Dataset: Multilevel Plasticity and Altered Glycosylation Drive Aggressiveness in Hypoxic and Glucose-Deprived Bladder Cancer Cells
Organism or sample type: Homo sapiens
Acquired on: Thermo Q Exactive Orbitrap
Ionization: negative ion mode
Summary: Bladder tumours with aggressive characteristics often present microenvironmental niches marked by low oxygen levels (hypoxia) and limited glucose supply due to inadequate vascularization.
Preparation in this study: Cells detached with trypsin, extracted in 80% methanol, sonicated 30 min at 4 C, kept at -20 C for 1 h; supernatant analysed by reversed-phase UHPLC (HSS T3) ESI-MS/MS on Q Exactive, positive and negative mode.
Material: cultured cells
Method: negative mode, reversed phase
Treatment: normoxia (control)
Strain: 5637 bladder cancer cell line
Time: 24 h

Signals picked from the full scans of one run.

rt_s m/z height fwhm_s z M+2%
316 276.898 9.9e4 199 - -
316 149.912 8.1e4 18 - -
317 213.917 1.3e5 234 - -
317 144.110 1.2e5 312 - -
317 322.892 1.0e5 130 - -
317 338.920 9.5e4 60 - -
317 332.796 7.3e4 10 - -
317 249.870 6.8e4 8 - -
319 225.927 5.3e5 111 - -
319 209.949 3.6e5 155 - -
319 166.051 2.7e5 10 - -
319 242.900 1.4e5 262 - -
319 211.134 1.3e5 27 - -
319 315.182 1.1e5 7 - -
319 283.876 9.4e4 99 - -
319 146.944 8.8e4 299 - -
319 296.841 8.2e4 42 - -
319 180.862 7.7e4 30 - -
320 184.876 1.9e5 320 - -
320 267.849 9.7e4 201 - -
320 192.950 8.0e4 17 - -
320 375.817 7.8e4 59 - -
320 418.896 6.9e4 35 - -
320 272.960 6.9e4 24 - -
321 307.868 5.9e5 303 - -
321 354.868 1.9e5 168 - -
321 174.948 1.4e5 38 - -
321 146.948 1.4e5 12 - -
321 309.862 1.3e5 201 - -
321 290.894 1.3e5 292 - -
321 174.963 1.1e5 9 - -
321 154.947 9.9e4 279 - -
321 449.849 7.7e4 56 - -
321 326.904 6.8e4 13 - -
323 174.968 2.9e5 10 - -
323 187.876 2.2e5 13 - -
323 189.871 1.4e5 13 - -
323 190.943 1.4e5 12 - -
323 178.990 1.3e5 12 - -
323 149.887 6.5e4 23 - -
324 373.097 3.3e5 16 - -
324 187.846 2.6e5 12 - -
324 187.873 2.4e5 13 - -
324 174.942 2.3e5 13 - -
324 216.884 1.8e5 262 - -
324 189.842 1.7e5 13 - -
324 298.944 1.7e5 5 - -
324 187.853 1.2e5 108 - -
324 190.912 1.1e5 8 - -
324 224.889 1.0e5 7 - -
324 187.869 1.0e5 18 - -
324 241.877 9.7e4 7 - -
324 101.060 7.8e4 25 - -
325 195.894 3.8e5 269 - -
325 292.898 2.5e5 16 - -
325 542.228 2.2e5 8 - -
325 238.859 2.0e5 12 - -
325 202.961 1.9e5 55 - -
325 178.963 1.3e5 12 - -
325 240.856 1.3e5 12 - -
325 211.036 1.2e5 6 - -
325 306.773 1.0e5 229 - -
325 731.145 9.7e4 8 - -
325 157.862 7.7e4 14 - -
325 178.986 7.6e4 6 - -
325 191.862 7.5e4 25 - -
325 230.965 7.2e4 5 - -
325 112.978 6.6e4 8 - -
327 601.184 6.3e5 8 1 -
327 629.204 6.1e5 8 - -
327 138.906 5.5e5 294 - -
327 598.250 5.0e5 8 1 -
327 940.532 4.1e5 5 1 -
327 528.296 3.9e5 6 - -
327 536.232 3.8e5 8 - -
327 604.199 3.0e5 9 - -
327 730.126 2.9e5 8 - -
327 536.284 2.8e5 8 - -
327 913.513 2.8e5 5 1 -
327 572.244 2.7e5 8 - -
327 652.183 2.7e5 8 - -
327 275.907 2.6e5 334 - -
327 198.890 2.6e5 252 - -
327 135.912 2.5e5 435 - -
327 620.170 2.5e5 8 - -
327 174.865 2.5e5 17 - -
327 590.255 2.4e5 8 - -
327 199.170 2.0e5 8 - -
327 568.231 2.0e5 8 - -
327 556.200 1.8e5 8 - -
327 143.909 1.7e5 251 - -
327 130.874 1.7e5 26 - -
327 151.904 1.7e5 171 - -
327 631.220 1.5e5 9 - -
327 682.217 1.5e5 7 - -
327 92.919 1.3e5 92 - -
327 151.896 1.1e5 254 - -
327 680.183 1.1e5 8 - -
327 108.988 1.1e5 9 - -
327 729.128 1.1e5 7 - -
327 154.974 1.1e5 12 - -
327 178.920 1.1e5 202 - -
327 80.974 1.1e5 289 - -
327 122.032 9.9e4 227 - -
327 315.805 9.8e4 55 - -
327 103.039 8.5e4 59 - -
327 713.156 7.3e4 6 - -
328 141.912 6.2e5 284 - -
328 182.896 6.1e5 309 - -
328 206.922 5.7e5 363 - -
328 161.875 4.6e5 396 - -
328 714.154 4.4e5 8 1 -
328 125.898 4.2e5 237 - -
328 230.986 3.2e5 9 - -
328 574.166 2.6e5 8 - -
328 162.931 2.4e5 343 - -
328 569.249 1.8e5 8 - -
328 698.177 1.6e5 8 - -
328 582.199 1.6e5 5 - -
328 189.865 1.5e5 262 - -
328 591.156 1.4e5 8 - -
328 628.203 1.1e5 8 - -
328 124.885 1.1e5 48 - -
328 606.197 1.0e5 8 - -
328 121.906 9.3e4 31 - -
328 171.020 8.3e4 113 - -
329 265.878 4.8e5 14 - -
329 124.890 4.4e5 359 - -
329 223.029 3.1e5 8 - -
329 145.862 2.7e5 360 - -
329 139.872 2.1e5 225 - -
329 267.875 1.8e5 16 - -
329 240.059 1.3e5 5 - -
329 184.950 1.1e5 85 - -
329 174.962 1.0e5 30 - -
329 619.175 9.8e4 5 - -
329 134.914 9.4e4 37 - -
329 169.887 8.7e4 26 - -
329 178.880 8.6e4 20 - -
330 355.030 6.8e5 8 1 -
330 357.979 2.3e5 9 - -
330 327.035 1.6e5 7 - -
330 343.822 9.8e4 43 - -
330 214.872 9.8e4 18 - -
330 241.057 9.1e4 5 - -
332 159.878 6.7e5 395 - -
332 175.951 1.3e5 299 - -
332 243.904 1.0e5 32 - -
333 237.887 4.7e5 125 - -
333 188.894 2.4e5 262 - -
333 166.891 2.0e5 278 - -
333 150.920 1.1e5 174 - -
333 137.909 1.1e5 354 - -
333 187.942 8.2e4 63 - -
333 193.911 8.1e4 13 - -
333 245.951 7.1e4 14 - -
333 189.849 6.5e4 12 - -
334 455.350 3.0e5 7 - -
334 219.051 8.6e4 185 - -
334 289.039 8.2e4 5 - -
334 132.991 7.0e4 26 - -
334 284.919 6.0e4 9 - -
336 253.145 3.9e5 8 - -
336 203.937 1.9e5 313 - -
336 185.082 9.3e4 8 - -
336 341.848 9.1e4 57 - -
336 369.843 8.0e4 20 - -
336 269.937 6.5e4 26 - -
337 176.961 1.8e5 17 - -
337 197.020 1.5e5 8 - -
337 380.867 1.1e5 26 - -
337 360.841 9.3e4 62 - -
337 279.862 7.9e4 25 - -
337 323.860 7.5e4 17 - -
337 362.875 7.0e4 10 - -
337 408.790 6.9e4 16 - -
337 469.798 6.4e4 20 - -
338 370.870 5.8e5 112 - -
338 255.161 1.7e5 9 - -
338 276.897 1.0e5 66 - -
338 252.904 8.7e4 28 - -
338 316.870 7.2e4 58 - -
338 344.958 6.2e4 20 - -
340 274.892 9.6e4 129 - -
340 222.900 8.6e4 255 - -
341 295.156 2.2e5 7 - -
341 310.895 1.1e5 82 - -
341 324.880 7.6e4 54 - -
341 171.066 7.3e4 180 - -
341 264.874 5.9e4 32 - -
342 238.916 2.6e5 103 - -
342 94.994 1.5e5 7 - -
342 191.923 7.6e4 60 - -
342 101.924 7.0e4 13 - -
342 192.910 6.7e4 11 - -
342 534.806 6.7e4 18 - -
342 227.202 6.3e4 17 - -
344 187.134 6.7e5 9 - -
344 176.961 1.7e5 13 - -
344 440.817 1.2e5 62 - -
344 405.865 9.7e4 107 - -
344 318.907 9.3e4 63 - -
344 403.833 8.8e4 49 - -
344 277.916 8.8e4 87 - -
344 267.899 8.0e4 24 - -
344 151.986 6.4e4 7 - -
344 371.870 5.9e4 16 - -
344 130.965 5.2e4 10 - -
345 179.922 2.4e5 244 - -
345 456.789 1.2e5 63 - -
345 467.836 1.0e5 62 - -
345 308.908 7.6e4 12 - -
345 438.823 7.5e4 21 - -
346 215.165 1.9e5 8 - -
346 465.821 1.7e5 65 - -
346 483.808 1.1e5 62 - -
346 75.008 7.5e4 28 - -
346 226.928 7.0e4 36 - -
346 186.873 6.5e4 16 - -
346 296.841 6.5e4 17 - -
346 328.837 5.9e4 21 - -
346 286.802 5.5e4 12 - -
348 178.949 3.8e5 389 - -
348 101.951 2.5e5 364 - -
348 454.822 1.0e5 62 - -
348 225.150 9.4e4 5 - -
348 396.790 9.0e4 50 - -
348 180.913 8.7e4 65 - -
348 254.942 7.2e4 49 - -
348 146.024 6.5e4 17 - -
348 392.935 6.4e4 16 - -
349 273.067 3.7e5 8 - -
349 289.039 3.7e5 8 - -
349 251.166 2.7e5 8 - -
349 418.997 1.9e5 7 - -
349 174.948 1.4e5 24 - -
349 272.884 1.3e5 110 - -
349 128.959 1.1e5 495 - -
349 373.097 8.4e4 5 - -
349 334.866 8.2e4 63 - -
349 321.873 7.3e4 25 - -
349 178.923 7.1e4 16 - -
349 215.869 7.0e4 18 - -
349 157.023 5.9e4 22 - -
349 185.082 5.2e4 11 - -
350 220.896 3.0e5 196 - -
350 155.026 2.0e5 405 - -
350 403.025 9.2e4 5 - -
350 310.932 7.8e4 59 - -
350 217.098 5.9e4 15 - -
352 174.963 1.2e5 49 - -
352 214.890 1.0e5 38 - -
352 129.091 9.2e4 207 - -
352 283.876 8.3e4 95 - -
352 329.846 8.0e4 62 - -
352 332.795 6.6e4 7 - -
352 310.903 6.5e4 57 - -
352 127.881 5.2e4 5 - -
353 150.915 8.7e4 229 - -
353 281.856 7.9e4 57 - -
353 256.839 6.3e4 25 - -
354 279.161 9.7e4 9 - -
354 162.005 5.4e4 12 - -
355 159.979 3.5e5 393 - -
355 195.939 8.7e4 184 - -
355 438.858 8.6e4 61 - -
355 201.113 8.1e4 8 - -
355 308.886 7.9e4 58 - -
355 375.817 7.7e4 53 - -
355 190.943 7.0e4 9 - -
355 288.807 6.9e4 12 - -
355 356.977 6.8e4 25 - -
355 306.860 6.4e4 34 - -
357 174.948 1.4e5 29 - -
357 387.860 1.2e5 110 - -
357 449.849 9.7e4 147 - -
357 180.066 7.3e4 9 - -
357 311.859 6.9e4 58 - -
357 299.836 5.6e4 9 - -
358 241.145 3.4e5 12 - -
358 309.172 1.6e5 8 - -
358 337.892 7.3e4 90 - -
359 313.214 5.4e5 7 - -
359 176.961 1.8e5 15 - -
359 201.150 1.2e5 21 - -
359 242.177 1.1e5 5 - -
359 357.827 9.9e4 63 - -
359 498.285 9.8e4 5 - -
359 187.854 8.9e4 18 - -
359 214.872 8.0e4 18 - -
359 101.924 6.6e4 15 - -
359 311.871 6.0e4 8 - -
361 257.176 2.2e5 8 - -
361 199.134 1.8e5 9 - -
361 177.966 1.0e5 188 - -
361 187.869 8.3e4 24 - -
361 182.885 6.9e4 118 - -
362 176.969 8.9e4 192 - -
362 344.958 7.3e4 53 - -
362 283.265 7.1e4 50 - -
363 257.902 6.0e5 125 - -
363 134.914 7.3e4 5 - -
363 183.004 5.7e4 8 - -
363 321.874 5.4e4 8 - -
365 97.011 1.6e5 458 - -
365 181.900 1.3e5 427 - -
365 255.161 9.1e4 8 - -
365 225.909 8.3e4 48 - -
365 169.907 6.1e4 15 - -
365 380.867 5.5e4 9 - -
365 114.001 5.4e4 13 - -
366 242.944 6.8e5 403 - -
366 257.920 1.4e5 318 - -
366 253.145 8.9e4 7 - -
366 387.843 7.1e4 11 - -
366 469.798 6.9e4 19 - -
366 323.860 6.1e4 22 - -
366 252.904 5.8e4 15 - -
367 223.101 5.8e5 11 - -
367 218.982 2.6e5 328 - -
367 239.129 2.6e5 8 - -
367 278.908 9.6e4 40 - -
367 251.166 9.5e4 15 - -
367 176.906 7.4e4 17 - -
367 169.887 7.1e4 11 - -
367 191.862 6.6e4 9 - -
367 352.853 6.3e4 13 - -
369 384.848 7.5e4 62 - -
369 185.154 7.3e4 95 - -
369 186.873 6.6e4 21 - -
370 176.961 1.7e5 12 - -
370 485.361 1.5e5 5 - -
370 227.202 9.9e4 17 - -
370 207.139 8.6e4 5 - -
370 338.895 7.4e4 26 - -
370 216.854 6.0e4 9 - -
370 240.932 4.8e4 7 - -
371 267.161 1.2e5 20 - -
371 322.918 9.8e4 179 - -
371 187.852 9.4e4 33 - -
371 395.245 9.4e4 5 - -
371 159.982 7.9e4 173 - -
371 190.943 7.7e4 33 - -
371 147.013 7.7e4 21 - -
371 235.973 6.5e4 13 - -
371 163.872 6.2e4 17 - -
371 199.170 5.2e4 12 - -
373 175.959 5.8e5 392 - -
373 160.976 4.2e5 389 - -
373 148.949 3.3e5 403 - -
373 161.884 1.4e5 124 - -
373 174.948 1.3e5 33 - -
373 128.996 6.6e4 20 - -
373 215.869 6.5e4 9 - -
373 464.824 6.1e4 28 - -
374 538.784 5.8e4 11 - -
374 275.918 5.5e4 12 - -
375 309.172 2.0e5 8 - -
375 176.961 1.8e5 22 - -
375 137.035 6.5e4 45 - -
377 305.928 2.3e5 185 - -
377 324.865 1.5e5 108 - -
377 292.891 1.4e5 88 - -
377 231.035 6.6e4 18 - -
377 324.847 6.4e4 11 - -
378 288.937 6.7e5 365 1 -
378 200.012 6.2e5 9 - -
378 202.009 2.0e5 8 - -
378 183.004 6.4e4 13 - -
378 109.003 6.2e4 12 - -
378 121.906 6.0e4 19 - -
378 127.881 5.5e4 20 - -
378 135.031 5.3e4 17 - -
379 224.166 4.1e5 7 - -
379 174.970 1.6e5 13 - -
379 326.852 1.0e5 62 - -
379 194.082 1.0e5 16 - -
379 217.098 5.9e4 22 - -
381 166.924 6.4e5 396 - -
381 418.896 1.1e5 61 - -
381 518.833 7.6e4 61 - -
381 195.874 7.2e4 70 - -
381 182.068 5.9e4 17 - -
382 512.301 3.6e5 8 - -
382 336.881 2.3e5 157 - -
382 243.197 1.4e5 26 - -
382 187.869 9.5e4 29 - -
382 214.891 9.4e4 30 - -
382 378.846 8.5e4 59 - -
382 190.913 7.8e4 83 - -
382 389.893 7.7e4 58 - -
382 387.878 5.4e4 9 - -
383 319.890 6.3e5 361 - -
383 333.208 3.0e5 7 - -
383 114.988 2.4e5 386 - -
383 235.973 6.5e4 12 - -
383 134.914 5.1e4 18 - -
385 183.914 2.0e5 405 - -
385 214.900 1.3e5 11 - -
385 369.873 1.2e5 159 - -
